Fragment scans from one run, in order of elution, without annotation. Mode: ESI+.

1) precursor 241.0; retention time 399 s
171.1 2
212.1 4
223.1 23
224.9 100
226.0 11

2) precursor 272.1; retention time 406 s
253.0 2
254.0 1
254.9 100
255.8 20
256.9 16
257.9 1

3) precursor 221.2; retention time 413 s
72.9 100
73.9 9
90.9 4
177.0 1
191.9 1
193.0 4
204.9 27
206.0 12
206.9 24
208.0 8

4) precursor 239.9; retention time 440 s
197.1 4
212.3 6
223.0 11
224.9 100

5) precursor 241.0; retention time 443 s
212.1 14
213.3 4
223.1 22
224.9 100
225.9 8

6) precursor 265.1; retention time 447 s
248.9 100
249.9 18
250.9 22
251.9 5
253.0 2

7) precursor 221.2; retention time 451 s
72.8 100
73.9 14
176.9 2
192.0 3
193.1 5
205.0 34
206.0 11
207.0 24
208.0 8

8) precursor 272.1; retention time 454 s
254.0 1
254.9 100
255.9 17
257.0 18
257.9 1
259.0 1

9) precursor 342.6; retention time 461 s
325.1 5
326.0 100
327.1 87
328.0 10

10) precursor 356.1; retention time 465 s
266.9 100
267.9 24
268.9 24
284.8 93
285.9 28
286.9 14
339.1 8
340.1 1

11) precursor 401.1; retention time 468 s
384.1 6
384.9 100
385.9 38
387.0 20
388.0 8
389.0 1

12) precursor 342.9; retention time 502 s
325.0 4
326.0 53
326.9 100
328.0 17

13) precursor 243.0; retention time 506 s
224.9 100
225.9 13
226.9 13
231.0 11
242.9 12

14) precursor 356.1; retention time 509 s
266.9 100
268.0 26
268.9 20
284.8 96
285.9 24
286.8 14
339.1 6
340.1 2
341.0 2

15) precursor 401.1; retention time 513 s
384.0 5
384.9 100
385.9 37
387.0 21
388.0 8
389.0 2

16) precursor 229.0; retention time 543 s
209.8 14
210.9 100
212.0 8
212.9 28
214.0 2
215.0 3
228.9 10

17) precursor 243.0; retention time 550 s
213.0 4
225.0 100
225.9 10
227.0 22
230.9 6
242.9 11

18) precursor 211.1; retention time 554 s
169.1 5
182.2 3
183.1 8
192.0 62
192.9 100
194.0 64
195.0 30
196.0 12
197.0 1
211.0 26

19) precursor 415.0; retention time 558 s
326.9 100
328.0 25
344.7 80
345.8 15
399.0 7

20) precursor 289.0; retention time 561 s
270.0 3
271.0 40
271.9 100
272.9 52

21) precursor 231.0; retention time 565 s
212.0 31
212.9 100
213.9 12
215.0 22
216.1 4
230.9 15

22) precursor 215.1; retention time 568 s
194.9 100
196.0 21
196.9 67
199.0 6
212.9 45

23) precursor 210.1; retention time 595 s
169.1 2
181.1 2
182.0 1
183.2 2
190.9 84
191.9 25
192.9 100
193.9 11
194.9 16
196.1 1
209.9 7

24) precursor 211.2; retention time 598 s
167.0 3
169.0 8
182.1 1
183.0 9
192.0 3
192.9 100
194.0 31
195.0 39
196.1 3
196.9 3
211.0 26

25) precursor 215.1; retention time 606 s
187.0 6
194.9 100
196.0 43
196.9 60
198.0 8
199.0 15
212.9 87
214.9 21

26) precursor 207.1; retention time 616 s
179.0 6
180.0 2
189.0 17
190.9 100
192.0 18
193.0 23
197.0 4
204.0 2

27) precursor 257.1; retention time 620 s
239.0 13
240.0 29
240.8 100
242.1 14

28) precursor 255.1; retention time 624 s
185.0 4
227.0 35
236.9 23
238.0 5
238.9 100
240.0 29
241.0 8
244.0 8
244.9 52

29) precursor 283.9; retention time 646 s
265.0 72
266.0 38
266.9 100
267.9 27
268.9 13
270.0 1
283.8 2

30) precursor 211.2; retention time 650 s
169.1 10
182.0 7
192.0 11
192.9 100
194.0 26
194.8 43
195.9 7
197.1 9
211.0 23

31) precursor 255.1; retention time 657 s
227.0 37
237.0 18
238.2 2
238.8 100
240.0 33
240.9 11
244.9 44

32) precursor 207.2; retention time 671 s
179.0 6
189.0 15
190.9 100
192.0 17
193.0 23
196.9 2
203.9 2

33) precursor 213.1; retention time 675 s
157.1 8
171.1 15
184.1 3
193.0 15
194.0 22
194.9 100
195.9 10
197.0 56
198.0 6
212.9 26

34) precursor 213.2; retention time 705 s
157.1 6
185.0 10
193.0 18
194.0 10
194.8 100
196.0 12
197.0 44
210.9 2
213.0 22

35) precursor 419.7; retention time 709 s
330.9 3
401.0 100
402.0 31
403.0 72
404.0 17

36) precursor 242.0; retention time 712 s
223.1 1
224.9 100
226.0 11
227.0 9

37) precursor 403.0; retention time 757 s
386.0 92
387.0 100
387.9 42
389.0 23
390.0 2

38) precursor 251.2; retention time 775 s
153.0 19
206.0 15
207.0 34
208.1 5
220.2 2
222.1 12
223.0 84
224.0 21
225.0 28
233.0 23
235.1 29
240.9 100
242.0 14
242.9 14

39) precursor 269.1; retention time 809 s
87.9 2
94.9 1
95.9 12
135.9 100
137.0 3
142.0 22
155.9 2
169.9 2
181.0 1
184.0 1
211.1 8
222.1 79
223.2 8
224.1 5
225.0 3
226.1 6
240.1 7
241.1 2
242.0 4
250.1 10
251.1 13
252.1 10
253.2 26

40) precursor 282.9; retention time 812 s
165.0 3
180.1 94
192.0 4
209.0 2
210.0 8
211.0 7
222.9 5
224.0 8
225.1 13
226.0 10
227.1 4
236.1 9
237.1 18
238.1 41
239.1 34
240.0 19
247.0 4
254.1 21
255.1 22
256.1 24
257.2 6
264.1 100
265.1 86
266.1 64
267.1 21
268.0 2
274.0 4
274.9 4

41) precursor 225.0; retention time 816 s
83.9 2
94.8 4
96.0 3
96.8 4
129.0 4
130.0 5
140.0 3
152.0 3
164.1 4
164.9 3
169.1 2
178.0 18
179.1 6
180.1 15
181.0 6
182.0 23
183.0 4
190.1 3
194.0 5
195.1 5
196.0 11
197.1 13
198.1 4
206.0 100
206.9 55
208.0 28
209.0 33
224.9 2

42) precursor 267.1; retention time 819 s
80.9 20
87.9 13
94.9 34
95.9 25
122.0 20
130.0 22
136.0 43
137.0 17
141.9 93
161.1 20
168.0 10
179.2 11
182.0 18
184.0 10
196.1 16
210.1 10
220.1 81
222.1 100
223.1 9
224.1 14
236.1 10
238.0 70
239.1 8
240.0 27
248.1 80
249.0 34
250.0 26
251.0 27

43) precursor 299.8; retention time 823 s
185.0 3
203.1 1
209.0 2
211.1 2
226.1 2
227.1 2
228.1 1
240.1 2
243.1 1
254.1 2
255.1 3
256.0 2
271.1 4
272.1 3
273.0 1
281.0 16
282.2 100
283.3 18
289.9 2

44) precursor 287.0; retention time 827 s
87.9 6
105.9 55
129.9 20
154.0 7
155.0 4
158.1 4
171.1 10
181.0 10
199.2 6
203.0 4
208.1 4
214.0 5
218.9 25
226.1 9
227.1 28
228.0 5
240.1 8
241.1 11
242.1 13
243.1 8
244.0 9
251.1 4
258.2 23
259.1 6
268.0 100
269.0 89
270.1 32
271.0 8

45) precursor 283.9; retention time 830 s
105.9 12
130.0 11
179.1 9
180.0 100
181.1 11
193.0 8
195.0 4
209.1 4
210.9 4
212.0 4
215.0 3
224.1 8
226.1 3
237.1 7
238.1 16
239.0 39
240.0 16
241.0 6
242.1 3
253.0 5
255.1 13
256.0 10
257.0 6
258.0 4
265.0 82
266.0 84
267.0 42
268.1 8

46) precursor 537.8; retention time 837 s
262.1 5
280.1 58
281.1 7
409.2 5
450.3 6
451.3 2
475.3 2
501.3 2
507.2 1
519.3 100
520.2 33

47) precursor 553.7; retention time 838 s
268.1 2
294.1 4
295.1 3
296.0 7
370.3 1
425.1 14
426.2 2
438.3 2
466.2 2
486.2 1
494.2 1
497.3 1
509.2 2
515.3 2
516.4 2
517.3 1
518.1 2
522.3 1
523.1 5
523.9 2
533.3 4
534.3 27
535.2 100
536.2 28
537.1 3
541.4 3
542.9 2
543.5 2

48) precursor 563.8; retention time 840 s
262.2 2
280.1 23
281.1 3
288.1 3
306.1 32
307.1 4
409.2 5
435.2 2
476.2 7
477.3 2
501.3 2
527.3 2
533.3 2
545.3 100
546.2 35

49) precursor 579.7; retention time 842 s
294.2 3
296.1 2
308.1 2
322.1 5
417.1 1
425.1 32
426.1 7
451.1 15
452.1 4
492.2 2
510.7 1
519.8 1
532.9 2
535.2 1
544.6 1
548.3 1
549.3 1
560.2 6
561.2 100
562.2 31

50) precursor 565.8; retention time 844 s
262.1 2
263.2 1
280.1 29
281.1 9
290.1 2
306.2 8
307.2 10
308.2 27
309.1 4
409.2 5
410.2 4
436.2 2
437.2 2
477.3 4
478.3 5
479.4 2
502.3 1
503.3 2
528.3 1
529.3 2
535.4 1
546.3 65
547.3 100
548.3 29

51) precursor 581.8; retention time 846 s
280.1 2
296.0 3
298.1 3
306.2 2
323.0 2
324.1 10
418.8 3
425.1 16
426.1 11
427.2 8
451.2 3
452.2 5
453.2 10
454.1 2
494.2 2
498.0 2
499.2 2
513.7 1
520.4 1
535.0 2
537.1 2
538.2 3
550.4 2
551.1 2
551.6 2
562.3 60
563.3 100
564.3 28

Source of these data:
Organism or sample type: Serratia proteamaculans
Mass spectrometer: LTQ FT
Sample: material: microbial culture; method: flow-probe liquid microjunction sampling, LTQ FT, MS1
Dataset: 40 Microbial Strains Worldwide Real-Time Metabolomics Using Flow-Probe Raw Thermo Files
